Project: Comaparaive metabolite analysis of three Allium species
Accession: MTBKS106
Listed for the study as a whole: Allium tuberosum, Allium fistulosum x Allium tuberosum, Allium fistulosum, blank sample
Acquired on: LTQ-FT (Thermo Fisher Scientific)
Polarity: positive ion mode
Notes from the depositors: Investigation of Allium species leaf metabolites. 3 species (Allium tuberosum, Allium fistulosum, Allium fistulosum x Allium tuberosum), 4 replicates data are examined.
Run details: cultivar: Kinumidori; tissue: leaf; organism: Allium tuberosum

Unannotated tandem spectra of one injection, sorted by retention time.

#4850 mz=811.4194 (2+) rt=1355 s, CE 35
m/z 308.2654: 3
m/z 456.2171: 2
m/z 538.3821: 2
m/z 666.0689: 11
m/z 666.8676: 3
m/z 679.8109: 25
m/z 680.5206: 30
m/z 681.4020: 3
m/z 722.3355: 6
m/z 722.9392: 6
m/z 723.5663: 2
m/z 727.6512: 5
m/z 728.4513: 2
m/z 736.5832: 100
m/z 737.4913: 20
m/z 787.8615: 10
m/z 788.6133: 8
m/z 793.1719: 7
m/z 794.1281: 5
m/z 795.2750: 2
m/z 801.6926: 7
m/z 994.4041: 4
m/z 1065.4841: 7
m/z 1066.5342: 4
m/z 1164.5460: 17
m/z 1165.5271: 11
m/z 1166.5392: 3
m/z 1221.5837: 5
m/z 1222.5425: 4

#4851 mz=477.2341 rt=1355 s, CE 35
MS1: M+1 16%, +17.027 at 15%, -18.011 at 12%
m/z 211.2455: 3
m/z 229.1377: 22
m/z 257.0392: 3
m/z 279.2379: 4
m/z 283.2585: 4
m/z 284.7950: 6
m/z 287.0472: 4
m/z 298.8400: 5
m/z 300.9154: 4
m/z 315.3400: 9
m/z 317.2013: 4
m/z 319.9743: 5
m/z 356.1392: 5
m/z 386.9127: 9
m/z 390.6531: 6
m/z 391.3151: 4
m/z 400.1820: 3
m/z 405.0809: 3
m/z 414.9489: 4
m/z 423.2820: 6
m/z 431.0907: 16
m/z 433.2525: 9
m/z 437.7041: 3
m/z 438.6555: 3
m/z 441.1026: 18
m/z 446.2531: 5
m/z 451.0037: 7
m/z 452.9970: 4
m/z 453.9911: 7
m/z 456.8262: 3
m/z 458.5092: 13
m/z 459.2070: 100
m/z 460.3264: 5
m/z 461.2359: 6
m/z 462.3487: 5
m/z 467.7338: 12

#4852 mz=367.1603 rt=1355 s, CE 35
m/z 161.0983: 4
m/z 200.9582: 4
m/z 205.1330: 3
m/z 207.1873: 4
m/z 216.9934: 4
m/z 225.2333: 4
m/z 230.9341: 16
m/z 248.0007: 6
m/z 248.9806: 7
m/z 250.8086: 4
m/z 266.2568: 4
m/z 277.1484: 9
m/z 286.1418: 4
m/z 291.1158: 5
m/z 292.9052: 10
m/z 296.1836: 3
m/z 299.1096: 3
m/z 302.7251: 5
m/z 307.3134: 18
m/z 308.7830: 5
m/z 313.3552: 4
m/z 317.1918: 4
m/z 320.9725: 18
m/z 321.9825: 4
m/z 323.1567: 16
m/z 325.2861: 7
m/z 326.0593: 4
m/z 330.6617: 12
m/z 335.1749: 5
m/z 337.0600: 7
m/z 339.1996: 4
m/z 349.1825: 100
m/z 350.3098: 5
m/z 351.0302: 9
m/z 351.9936: 12
m/z 357.9863: 25

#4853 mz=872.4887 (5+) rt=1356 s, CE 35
m/z 520.3610: 3
m/z 562.9678: 2
m/z 576.9999: 12
m/z 802.0619: 12
m/z 965.9284: 5
m/z 1039.4973: 2
m/z 1068.2212: 2
m/z 1069.0266: 100
m/z 1070.8359: 2
m/z 1106.6538: 4
m/z 1152.6642: 3

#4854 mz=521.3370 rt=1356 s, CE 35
m/z 235.1287: 7
m/z 253.1188: 8
m/z 282.1729: 6
m/z 283.2347: 12
m/z 302.3721: 6
m/z 341.2037: 13
m/z 356.3195: 6
m/z 358.2099: 6
m/z 359.1572: 17
m/z 362.4176: 6
m/z 367.9203: 7
m/z 378.8796: 6
m/z 385.1836: 9
m/z 389.3906: 5
m/z 401.1544: 11
m/z 415.3423: 9
m/z 417.0931: 7
m/z 420.8185: 7
m/z 421.6565: 5
m/z 431.0520: 23
m/z 435.2430: 19
m/z 440.9215: 5
m/z 447.2330: 8
m/z 453.1221: 11
m/z 455.1570: 6
m/z 460.3151: 6
m/z 461.1556: 7
m/z 474.3828: 15
m/z 475.1992: 28
m/z 477.2068: 100
m/z 485.1542: 16
m/z 488.3680: 12
m/z 490.3943: 6
m/z 503.1362: 91
m/z 504.9142: 26
m/z 511.9609: 20

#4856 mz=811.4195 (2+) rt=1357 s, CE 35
m/z 308.2145: 4
m/z 439.2507: 3
m/z 456.1533: 3
m/z 538.4347: 3
m/z 555.3183: 3
m/z 665.8148: 11
m/z 666.4836: 11
m/z 672.0778: 2
m/z 680.0854: 80
m/z 681.0446: 14
m/z 722.6343: 22
m/z 723.5739: 4
m/z 727.3740: 2
m/z 728.1038: 6
m/z 728.9357: 2
m/z 736.3737: 91
m/z 737.0822: 100
m/z 780.2153: 4
m/z 788.1563: 30
m/z 788.9951: 6
m/z 792.7620: 4
m/z 793.6194: 14
m/z 801.6703: 11
m/z 994.5168: 6
m/z 995.5130: 2
m/z 1065.4569: 13
m/z 1066.4985: 5
m/z 1067.5077: 2
m/z 1164.5189: 29
m/z 1165.5208: 16
m/z 1166.6178: 6
m/z 1221.5891: 11
m/z 1222.6422: 9
m/z 1223.6245: 3

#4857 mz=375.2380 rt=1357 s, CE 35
m/z 136.0734: 10
m/z 177.1952: 24
m/z 183.2274: 6
m/z 194.1996: 6
m/z 195.2021: 6
m/z 213.1774: 13
m/z 236.9056: 6
m/z 246.9966: 7
m/z 269.2071: 16
m/z 270.2591: 8
m/z 282.9889: 12
m/z 285.3307: 14
m/z 289.1542: 6
m/z 294.1579: 26
m/z 303.1301: 6
m/z 308.0678: 86
m/z 313.1342: 8
m/z 315.1884: 7
m/z 322.2264: 8
m/z 326.8156: 11
m/z 328.7614: 10
m/z 329.3712: 7
m/z 330.2506: 11
m/z 331.1307: 29
m/z 334.0832: 19
m/z 338.3163: 5
m/z 340.2353: 6
m/z 342.9908: 20
m/z 344.8060: 7
m/z 347.1327: 10
m/z 352.3944: 65
m/z 357.0842: 100
m/z 358.1129: 13
m/z 358.9217: 11
m/z 361.1255: 24
m/z 366.2051: 39

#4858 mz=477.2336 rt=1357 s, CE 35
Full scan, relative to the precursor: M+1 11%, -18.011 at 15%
m/z 164.0981: 2
m/z 209.1555: 3
m/z 229.0924: 14
m/z 245.1082: 3
m/z 271.3165: 5
m/z 273.1212: 3
m/z 285.2097: 2
m/z 305.3591: 2
m/z 315.2308: 16
m/z 318.9136: 3
m/z 323.1782: 3
m/z 335.3228: 5
m/z 339.1235: 6
m/z 340.9748: 5
m/z 357.1040: 4
m/z 363.3336: 6
m/z 378.6868: 2
m/z 390.9276: 11
m/z 392.8300: 3
m/z 396.0487: 8
m/z 401.7293: 5
m/z 403.2007: 7
m/z 417.1587: 6
m/z 431.2961: 3
m/z 433.2730: 5
m/z 436.2146: 8
m/z 440.3765: 3
m/z 441.0962: 16
m/z 449.2699: 7
m/z 453.0171: 3
m/z 454.7826: 2
m/z 457.1338: 7
m/z 459.0200: 100
m/z 460.2578: 3
m/z 467.7792: 4
m/z 474.8374: 3

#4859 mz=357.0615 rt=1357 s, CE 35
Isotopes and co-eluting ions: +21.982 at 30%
m/z 325.1522: 10
m/z 339.0200: 100
m/z 340.9846: 13

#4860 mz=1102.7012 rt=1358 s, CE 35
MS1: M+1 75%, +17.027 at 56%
m/z 339.1516: 12
m/z 340.1953: 3
m/z 372.2342: 6
m/z 391.1035: 4
m/z 392.3559: 4
m/z 485.2779: 31
m/z 486.3085: 22
m/z 487.2756: 10
m/z 504.2617: 5
m/z 514.1780: 5
m/z 580.4120: 3
m/z 598.1908: 3
m/z 607.3853: 12
m/z 608.3047: 14
m/z 632.1927: 5
m/z 647.3271: 36
m/z 648.4246: 32
m/z 665.2864: 100
m/z 666.4111: 98
m/z 745.7510: 5
m/z 746.5341: 5
m/z 835.4404: 6
m/z 858.9922: 4
m/z 874.4926: 6
m/z 891.3889: 6
m/z 892.4136: 19
m/z 893.3407: 12
m/z 970.5244: 4
m/z 971.4427: 7
m/z 989.5999: 8
m/z 1043.5115: 10
m/z 1044.4517: 23
m/z 1070.2092: 3
m/z 1074.4983: 3
m/z 1083.9122: 18
m/z 1084.6550: 43

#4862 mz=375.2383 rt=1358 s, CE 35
m/z 164.0642: 15
m/z 177.0546: 10
m/z 193.1996: 7
m/z 200.9951: 11
m/z 213.1442: 34
m/z 221.1495: 15
m/z 229.2656: 7
m/z 244.1085: 12
m/z 253.1646: 6
m/z 285.0123: 9
m/z 287.0475: 9
m/z 288.9997: 6
m/z 291.1649: 10
m/z 303.1091: 22
m/z 308.1036: 100
m/z 311.0387: 9
m/z 313.0660: 12
m/z 315.0017: 17
m/z 316.2474: 10
m/z 318.0933: 6
m/z 326.8390: 8
m/z 329.0431: 20
m/z 331.0249: 81
m/z 332.1296: 17
m/z 333.9967: 16
m/z 334.8690: 8
m/z 343.4210: 6
m/z 345.2776: 9
m/z 346.8743: 15
m/z 347.9700: 28
m/z 352.4183: 31
m/z 357.1534: 60
m/z 357.9658: 8
m/z 359.0078: 46
m/z 361.1505: 34
m/z 366.2851: 16

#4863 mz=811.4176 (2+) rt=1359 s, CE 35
m/z 308.2574: 3
m/z 665.8016: 6
m/z 666.4069: 8
m/z 680.0960: 46
m/z 681.0455: 10
m/z 722.6230: 11
m/z 723.5611: 2
m/z 727.9049: 5
m/z 736.6233: 100
m/z 737.4625: 21
m/z 788.1670: 16
m/z 789.1211: 4
m/z 792.7596: 3
m/z 793.6229: 8
m/z 794.6638: 3
m/z 801.7675: 6
m/z 994.5271: 4
m/z 1065.4875: 8
m/z 1066.5260: 4
m/z 1164.5026: 15
m/z 1165.5266: 9
m/z 1166.6003: 3
m/z 1221.5128: 7
m/z 1222.5642: 4
